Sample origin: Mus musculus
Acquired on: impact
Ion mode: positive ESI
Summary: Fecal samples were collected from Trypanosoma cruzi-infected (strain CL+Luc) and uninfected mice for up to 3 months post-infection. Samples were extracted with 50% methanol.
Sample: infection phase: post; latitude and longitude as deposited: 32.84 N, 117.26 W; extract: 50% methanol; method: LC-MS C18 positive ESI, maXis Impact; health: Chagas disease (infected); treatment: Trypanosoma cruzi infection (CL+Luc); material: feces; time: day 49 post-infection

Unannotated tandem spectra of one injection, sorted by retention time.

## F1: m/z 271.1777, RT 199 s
107.056 (100), 150.073 (48), 155.124 (46), 112.119 (38), 191.076 (37), 165.097 (19), 163.081 (19), 135.050 (18), 84.088 (17), 113.077 (10)

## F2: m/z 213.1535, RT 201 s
135.123 (100), 93.077 (25), 107.092 (17), 79.062 (16), 133.107 (13), 91.062 (12), 149.138 (7), 136.125 (6), 81.078 (5), 77.046 (5)

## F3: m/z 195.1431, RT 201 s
135.123 (100), 93.077 (28), 79.063 (17), 135.050 (15), 105.052 (12), 174.989 (12), 105.077 (11), 147.069 (11), 91.060 (11), 107.057 (9)

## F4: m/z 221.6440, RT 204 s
107.056 (100), 162.060 (35), 206.123 (22), 144.050 (8), 108.059 (7), 121.072 (5), 134.066 (4), 105.052 (3), 72.089 (3), 116.056 (3)

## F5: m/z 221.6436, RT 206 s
107.056 (100), 162.062 (29), 206.123 (26), 108.059 (9), 144.052 (7), 134.066 (5), 121.071 (4), 116.056 (3)

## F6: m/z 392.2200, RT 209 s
319.176 (100), 199.149 (35), 98.103 (31), 320.180 (19), 120.088 (15), 171.155 (12), 86.103 (10), 155.122 (9), 136.080 (9), 235.119 (7)

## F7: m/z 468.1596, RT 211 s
468.160 (100), 206.123 (36), 236.133 (35), 455.258 (10), 137.066 (9), 235.148 (7), 307.204 (6), 277.195 (6), 205.138 (5), 72.090 (4)

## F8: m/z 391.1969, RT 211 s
319.176 (100), 391.196 (53), 120.087 (47), 86.104 (32), 199.149 (26), 389.199 (14), 130.070 (14), 228.050 (13), 98.103 (13), 110.077 (11)

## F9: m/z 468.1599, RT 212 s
468.160 (100), 206.123 (86), 455.256 (47), 236.133 (35), 137.065 (17), 250.147 (16), 107.056 (11), 307.207 (10), 324.233 (10), 277.196 (8)

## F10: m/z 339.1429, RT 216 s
120.087 (100), 245.110 (76), 254.114 (56), 116.079 (49), 172.034 (49), 86.104 (45), 251.108 (32), 228.106 (32), 70.073 (30), 244.101 (28)

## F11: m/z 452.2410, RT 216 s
146.088 (100), 100.083 (35), 259.170 (18), 86.104 (12), 156.071 (11), 120.087 (9), 147.090 (8), 213.165 (6), 347.133 (6), 241.157 (5)

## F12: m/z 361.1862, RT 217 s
289.166 (100), 361.187 (71), 290.169 (14), 120.087 (4), 110.077 (4)
